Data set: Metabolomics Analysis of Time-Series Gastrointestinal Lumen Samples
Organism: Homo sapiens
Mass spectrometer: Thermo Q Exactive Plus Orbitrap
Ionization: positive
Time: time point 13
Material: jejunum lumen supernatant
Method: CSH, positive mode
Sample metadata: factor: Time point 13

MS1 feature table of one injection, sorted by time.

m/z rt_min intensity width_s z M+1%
488.3133 2.61 1.3e5 3 1 18
135.1021 2.62 7.4e5 4 - -
424.8983 2.62 1.5e5 26 - -
399.3962 2.62 1.4e5 3 - -
412.3437 2.63 1.2e5 12 - -
214.1507 2.64 3.5e5 8 - -
439.3159 2.65 2.1e5 3 - -
125.9867 2.65 1.4e5 21 - -
270.2804 2.66 2.4e5 3 - -
178.1234 2.66 1.3e5 33 - -
135.1021 2.67 7.4e5 7 - -
180.1602 2.67 1.3e5 38 - -
695.3949 2.68 4.4e5 3 1 48
702.4970 2.69 5.9e5 3 1 52
353.2676 2.69 7.1e5 3 1 17
716.5548 2.69 1.3e5 3 1 28
538.3889 2.70 1.9e5 5 1 37
196.1805 2.72 1.8e5 45 - -
198.1967 2.72 1.4e5 27 - -
672.5290 2.72 2.6e5 3 1 32
400.3802 2.73 4.7e5 3 1 28
213.2287 2.73 1.5e5 8 - -
214.9576 2.73 1.4e5 4 - -
379.2833 2.74 7.4e5 3 1 25
628.5021 2.74 2.8e5 3 1 38
479.1713 2.74 1.4e5 3 - -
411.1835 2.74 1.3e5 3 - -
357.3013 2.74 1.2e5 3 - -
533.4331 2.75 1.4e5 3 - -
349.2129 2.75 1.2e5 3 - -
349.2753 2.75 1.8e5 5 - -
547.1590 2.75 1.3e5 3 - -
584.4758 2.76 4.1e5 3 1 33
214.0318 2.78 5.6e5 8 - -
540.4488 2.78 3.5e5 3 1 32
362.9276 2.78 1.3e5 4 - -
414.3230 2.79 2.5e5 3 1 28
457.3308 2.79 1.3e5 3 - -
419.2785 2.80 5.6e5 3 1 25
496.4227 2.80 3.7e5 3 1 33
418.3120 2.80 2.0e5 3 1 37
346.8822 2.80 1.4e5 4 - -
252.0467 2.80 1.2e5 4 - -
135.1021 2.81 5.7e5 3 - -
135.1022 2.82 5.6e5 2 - -
452.3963 2.82 3.8e5 3 1 26
139.1235 2.83 5.9e5 17 - -
432.3701 2.84 3.8e5 3 1 31
455.1712 2.84 2.4e5 5 1 26
408.3699 2.84 2.4e5 3 - -
585.2731 2.84 1.4e5 3 - -
135.1020 2.84 7.7e5 2 - -
336.2522 2.84 1.3e5 4 - -
214.1130 2.84 1.2e5 21 - -
236.1685 2.85 6.3e5 4 1 8
387.1834 2.85 4.9e5 3 1 15
493.3264 2.85 2.6e5 3 1 38
393.2004 2.85 2.5e5 3 1 23
471.3448 2.85 2.2e5 2 - -
681.5068 2.85 2.2e5 2 1 47
319.1959 2.85 2.0e5 3 - -
689.4067 2.85 1.9e5 3 1 36
360.2225 2.85 1.8e5 3 - -
627.4362 2.85 1.6e5 2 - -
969.7348 2.85 1.5e5 2 1 56
210.1107 2.85 1.5e5 2 - -
605.4546 2.85 1.5e5 2 - -
518.3235 2.85 1.3e5 2 - -
337.2065 2.85 1.3e5 3 - -
140.0688 2.86 3.8e5 3 - -
765.5458 2.86 2.1e5 2 1 50
357.3012 2.86 2.1e5 3 - -
374.3278 2.86 1.9e5 2 - -
308.2958 2.86 1.8e5 3 - -
395.2573 2.86 1.5e5 3 - -
516.4027 2.86 1.5e5 3 - -
496.3414 2.86 1.3e5 9 - -
298.2751 2.87 2.1e5 4 - -
523.1589 2.87 1.7e5 5 - -
241.1745 2.87 1.5e5 5 - -
353.3428 2.87 1.2e5 2 - -
258.0986 2.88 1.6e5 97 - -
214.0679 2.88 1.4e5 9 - -
440.4115 2.88 1.4e5 2 - -
214.1161 2.88 1.3e5 4 - -
256.2282 2.88 1.3e5 2 - -
469.3443 2.88 1.2e5 2 - -
214.0361 2.88 3.9e5 9 - -
214.1467 2.90 5.7e5 4 1 12
244.1918 2.91 8.3e5 2 1 10
209.1546 2.91 7.5e5 3 - -
459.4175 2.91 7.3e5 3 1 28
208.1706 2.91 5.8e5 3 - -
193.1596 2.91 5.3e5 2 - -
444.3813 2.91 5.2e5 3 1 28
173.1332 2.91 4.9e5 3 - -
175.1489 2.91 4.5e5 2 1 19
191.1437 2.91 4.5e5 2 - -
211.1704 2.91 4.0e5 2 - -
417.3702 2.91 3.4e5 3 - -
236.1628 2.91 2.6e5 2 - -
793.6316 2.91 2.4e5 2 - -
163.1487 2.91 1.7e5 3 - -
445.4019 2.91 1.6e5 2 - -
286.2388 2.91 1.5e5 2 - -
209.1784 2.91 1.5e5 2 - -
227.2126 2.92 5.4e5 2 - -
131.1629 2.92 3.9e5 69 - -
444.4063 2.92 3.1e5 3 - -
266.1736 2.92 2.9e5 2 - -
368.3176 2.92 1.7e5 2 - -
266.1529 2.92 1.5e5 3 - -
362.3043 2.92 1.5e5 3 - -
554.1778 2.93 1.9e5 2 1 37
135.1021 2.94 6.8e5 7 - -
284.2961 2.94 1.7e5 3 - -
356.9107 2.95 2.4e5 10 - -
294.9401 2.95 1.3e5 8 - -
346.8820 2.97 1.4e5 9 - -
367.2833 2.97 8.5e5 3 1 23
362.9276 2.97 2.7e5 10 - -
288.9231 2.98 5.6e5 10 - -
216.9236 2.98 2.8e5 19 - -
420.8864 2.98 1.4e5 8 - -
456.3486 2.98 1.4e5 3 - -
721.4314 3.00 2.0e5 2 - -
278.8943 3.00 1.9e5 9 - -
716.4756 3.00 1.6e5 2 - -
570.4748 3.00 1.6e5 2 - -
424.8983 3.00 1.6e5 9 - -
135.1020 3.01 6.5e5 6 - -
256.2281 3.01 1.4e5 2 - -
214.9573 3.01 1.3e5 6 - -
213.2288 3.01 1.3e5 3 - -
252.0467 3.01 1.2e5 8 - -
518.3708 3.01 7.2e5 3 1 29
546.4023 3.01 6.6e5 3 1 36
214.0337 3.01 5.5e5 4 - -
523.3262 3.01 3.7e5 3 1 30
430.9153 3.01 2.1e5 9 - -
588.4489 3.01 1.5e5 2 - -
352.8990 3.01 1.4e5 10 - -
220.9352 3.02 2.8e5 10 - -
774.5965 3.02 1.5e5 2 - -
226.9523 3.03 7.6e5 36 - -
439.3221 3.03 1.3e5 2 - -
424.2839 3.04 3.6e5 2 - -
444.3814 3.04 2.9e5 2 - -
730.5699 3.04 1.5e5 2 1 52
158.9647 3.04 1.5e5 25 - -
236.1630 3.04 1.5e5 2 - -
459.4173 3.04 7.8e5 2 1 23
175.1488 3.04 3.6e5 2 - -
417.3699 3.04 3.3e5 2 - -
208.1706 3.04 3.2e5 2 - -
221.1756 3.04 2.2e5 2 - -
793.6309 3.04 1.9e5 2 - -
445.4015 3.04 1.9e5 2 - -
334.3114 3.04 1.6e5 3 - -
193.1595 3.05 5.0e5 2 1 18
211.1704 3.05 4.3e5 2 - -
209.1547 3.05 4.2e5 3 - -
266.1736 3.05 3.6e5 2 - -
181.1594 3.05 2.8e5 2 - -
429.2540 3.05 2.7e5 4 - -
227.2124 3.05 2.6e5 2 - -
163.1486 3.05 2.6e5 2 - -
173.1332 3.05 2.5e5 2 - -
191.1435 3.05 2.1e5 2 - -
220.1679 3.05 2.0e5 3 - -
686.5438 3.05 1.8e5 2 - -
388.3953 3.05 1.3e5 1 - -
359.3284 3.05 1.2e5 8 - -
214.0324 3.06 6.3e5 4 - -
383.2570 3.06 3.7e5 6 1 18
328.3221 3.06 2.5e5 2 - -
507.3337 3.06 1.9e5 2 - -
214.0679 3.06 1.8e5 10 - -
455.3356 3.06 1.4e5 2 - -
236.1685 3.07 5.6e5 3 - -
140.0687 3.07 4.1e5 3 - -
740.5488 3.07 4.0e5 2 - -
773.5483 3.07 3.8e5 2 1 44
642.5177 3.07 3.5e5 2 - -
741.6460 3.07 2.7e5 3 - -
855.5791 3.07 2.6e5 2 1 53
511.2848 3.07 2.6e5 3 1 49
271.2643 3.07 2.0e5 2 - -
1085.8397 3.07 1.5e5 2 1 68
214.1454 3.08 6.0e5 5 - -
552.4046 3.08 5.6e5 3 1 36
253.2538 3.08 5.6e5 2 - -
369.3528 3.08 5.2e5 2 1 26
496.3418 3.08 2.1e5 2 - -
390.3592 3.08 1.3e5 3 - -
294.2440 3.08 1.2e5 3 - -
798.7020 3.08 1.2e5 3 - -
735.5371 3.08 1.2e5 2 - -
497.2415 3.08 3.7e5 4 1 24
598.4905 3.08 3.7e5 2 1 36
336.2520 3.08 2.1e5 4 - -
784.6872 3.08 1.9e5 3 1 60
332.2959 3.09 3.4e5 2 - -
565.2291 3.09 2.4e5 4 - -
503.2588 3.09 2.0e5 4 - -
135.1020 3.10 6.3e5 3 - -
554.4647 3.10 4.2e5 2 - -
430.3330 3.10 2.3e5 3 - -
343.3332 3.10 2.2e5 7 - -
341.3176 3.10 1.7e5 7 - -
214.0357 3.11 4.7e5 5 - -
474.3807 3.11 2.7e5 3 1 34
200.0746 3.11 2.1e5 84 - -
446.3492 3.11 4.1e5 3 - -
510.4384 3.11 4.0e5 2 1 36
158.9647 3.11 1.6e5 6 - -
451.3048 3.12 3.6e5 4 1 27
301.1955 3.12 1.2e5 16 - -
466.4122 3.13 3.9e5 2 - -
362.9276 3.13 3.0e5 6 - -
510.3569 3.13 1.5e5 2 - -
288.9232 3.14 5.2e5 6 - -
395.2784 3.14 2.3e5 3 - -
188.0549 3.14 2.2e5 6 - -
226.9522 3.14 8.9e5 6 - -
220.9351 3.14 2.2e5 5 - -
187.0582 3.14 1.8e5 6 - -
278.8943 3.14 1.5e5 5 - -
198.1788 3.14 1.4e5 5 - -
356.9107 3.15 2.5e5 5 - -
422.3858 3.15 2.2e5 2 - -
352.8989 3.15 1.9e5 5 - -
420.8868 3.15 1.6e5 6 - -
216.9235 3.16 3.1e5 6 - -
429.2416 3.16 1.7e5 4 - -
424.8983 3.16 1.4e5 4 - -
524.4121 3.16 1.3e5 2 - -
218.9206 3.16 1.3e5 5 - -
149.0239 3.17 8.6e5 9 - -
214.0305 3.17 4.3e5 2 - -
430.9154 3.17 2.5e5 6 - -
435.3234 3.17 1.5e5 4 - -
196.1620 3.17 1.4e5 5 - -
294.9401 3.17 1.3e5 5 - -
385.2365 3.17 1.3e5 3 - -
408.3123 3.18 2.0e5 4 - -
356.2806 3.18 4.3e5 2 - -
249.1857 3.18 3.6e5 2 - -
198.1774 3.18 2.5e5 10 - -
318.2416 3.18 1.9e5 11 - -
619.2404 3.18 1.6e5 4 - -
214.0645 3.18 1.3e5 9 - -
519.3729 3.19 8.4e5 2 - -
575.4354 3.19 7.5e5 2 1 34
561.4202 3.19 7.3e5 2 1 42
557.2695 3.19 5.6e5 4 1 22
363.2542 3.19 4.5e5 4 - -
491.3412 3.19 4.4e5 2 - -
142.0043 3.19 3.4e5 47 - -
350.2554 3.19 3.1e5 12 - -
487.4204 3.19 2.4e5 4 - -
496.2968 3.19 2.0e5 2 - -
430.3538 3.19 1.3e5 4 - -
236.1684 3.20 6.2e5 4 - -
483.2647 3.20 3.7e5 4 1 23
551.2526 3.20 2.9e5 4 - -
506.2724 3.20 2.2e5 4 - -
1225.8895 3.21 7.0e5 2 1 73
140.0687 3.21 6.2e5 3 - -
265.2535 3.21 5.4e5 3 - -
214.1505 3.21 5.1e5 4 - -
340.3949 3.21 4.6e5 3 - -
465.3012 3.21 3.2e5 3 - -
443.3495 3.21 2.8e5 2 - -
472.4015 3.21 2.7e5 4 - -
844.5983 3.21 2.4e5 2 - -
396.3483 3.21 2.2e5 2 - -
180.1026 3.21 1.7e5 3 - -
840.6404 3.21 5.0e5 2 1 56
460.3455 3.21 4.6e5 3 - -
1646.1748 3.21 2.8e5 2 1 150
214.0713 3.22 2.6e5 17 - -
881.5697 3.22 1.4e5 3 - -
486.4168 3.23 8.0e5 5 - -
458.3858 3.23 2.0e5 2 - -
693.2438 3.24 1.4e5 4 - -
811.5728 3.24 4.7e5 2 1 47
214.1096 3.24 2.7e5 13 - -
196.1806 3.24 1.6e5 5 - -
455.3174 3.24 1.2e5 3 - -
288.9232 3.25 4.2e5 3 - -
430.9152 3.25 2.8e5 2 - -
415.2742 3.25 2.7e5 2 - -
362.9278 3.25 2.6e5 2 - -
278.8944 3.25 1.5e5 2 - -
352.8989 3.25 1.5e5 3 - -
167.1549 3.25 1.4e5 98 - -
420.8869 3.25 1.3e5 2 - -
135.1020 3.26 7.8e5 12 - -
310.3115 3.26 5.6e5 3 - -
214.1452 3.26 4.6e5 2 - -
429.2416 3.26 4.2e5 2 - -
356.9106 3.26 2.0e5 2 - -
798.4592 3.26 2.0e5 2 2 87
336.2909 3.27 5.1e5 2 1 18
450.3594 3.27 2.6e5 4 - -
343.3333 3.27 2.6e5 4 - -
196.1598 3.27 1.6e5 2 - -
124.0874 3.27 1.5e5 2 - -
458.4221 3.27 2.2e5 3 - -
315.2114 3.27 1.3e5 3 - -
425.3064 3.28 8.2e5 2 1 26
489.2819 3.28 7.1e5 3 - -
607.3602 3.28 2.3e5 2 - -
582.3788 3.28 2.2e5 5 - -
580.4233 3.28 2.0e5 1 - -
332.2937 3.28 1.8e5 2 - -
570.4026 3.28 1.6e5 1 - -
512.4121 3.28 1.5e5 2 - -
210.1107 3.29 3.1e5 3 - -
891.5041 3.29 2.9e5 2 2 100
321.2114 3.29 2.1e5 2 - -
140.0687 3.30 8.0e5 3 - -
357.3376 3.30 7.9e5 2 1 25
280.2646 3.30 6.6e5 5 1 18
279.3056 3.30 5.5e5 2 - -
214.0747 3.30 4.8e5 47 - -
282.2803 3.30 4.2e5 6 1 22
389.1990 3.30 4.0e5 3 1 21
304.2623 3.30 3.8e5 2 - -
395.2158 3.30 3.5e5 2 - -
362.2379 3.30 3.1e5 2 - -
390.2806 3.30 3.1e5 3 - -
609.4851 3.30 3.0e5 2 - -
631.4670 3.30 2.8e5 2 1 35
241.1744 3.30 2.4e5 6 - -
339.2220 3.30 2.4e5 2 - -
401.3752 3.30 2.4e5 2 - -
393.2373 3.30 2.2e5 2 - -
603.4681 3.30 2.0e5 2 - -
196.0953 3.30 1.9e5 3 - -
121.0289 3.30 1.5e5 4 - -
339.3270 3.30 1.5e5 2 - -
693.4375 3.30 1.5e5 3 - -
125.9867 3.30 1.4e5 3 - -
236.1685 3.30 8.3e5 4 1 13
296.2596 3.30 6.0e5 21 1 19
320.2573 3.30 4.7e5 4 1 22
336.2521 3.30 2.9e5 4 - -
457.1868 3.30 2.9e5 4 1 14
294.2439 3.30 1.9e5 3 - -
367.2831 3.30 1.9e5 3 - -
391.2560 3.30 1.8e5 5 - -
167.0347 3.30 1.7e5 5 - -
298.2751 3.30 1.7e5 5 - -
353.2676 3.30 1.5e5 2 - -
518.3236 3.30 1.5e5 2 - -
228.1969 3.30 1.3e5 6 - -
334.2363 3.30 1.3e5 4 - -
164.9307 3.30 1.2e5 4 - -
449.2864 3.31 6.0e5 2 - -
489.3143 3.31 5.8e5 2 - -
511.2966 3.31 1.9e5 2 - -
525.1745 3.31 1.5e5 2 - -
494.3621 3.31 1.5e5 2 - -
214.9576 3.31 1.4e5 12 - -
534.3729 3.32 6.6e5 2 1 33
984.5485 3.32 2.4e5 2 2 62
295.3006 3.32 2.3e5 2 - -
341.3176 3.32 1.8e5 11 - -
196.1598 3.32 1.5e5 5 - -
298.3119 3.32 1.5e5 1 - -
400.3800 3.32 1.4e5 2 - -
218.9206 3.32 1.4e5 11 - -
359.3284 3.32 1.3e5 2 - -
460.2711 3.32 1.2e5 2 - -
343.3333 3.33 2.7e5 11 - -
218.0852 3.33 1.2e5 4 - -
346.3117 3.33 1.2e5 2 - -
142.0043 3.34 3.5e5 5 - -
596.4177 3.34 3.2e5 2 - -
214.1165 3.34 1.3e5 7 - -
424.8982 3.36 1.5e5 5 - -
381.3854 3.37 2.7e5 2 - -
459.4172 3.37 2.2e5 2 - -
358.3091 3.37 2.7e5 2 - -
628.1975 3.37 2.6e5 2 1 56
472.9039 3.37 1.6e5 4 - -
139.1235 3.38 6.5e5 42 - -
200.1927 3.38 1.6e5 9 - -
1006.7239 3.38 1.5e5 3 - -
310.3115 3.39 1.6e5 2 - -
436.4008 3.39 1.4e5 2 - -
159.0272 3.40 1.2e5 8 - -
214.1489 3.40 6.7e5 12 1 8
925.5241 3.40 5.4e5 6 1 49
142.0043 3.40 3.9e5 3 - -
947.5061 3.40 2.1e5 5 1 43
972.8606 3.40 1.8e5 2 - -
214.9580 3.40 1.4e5 8 - -
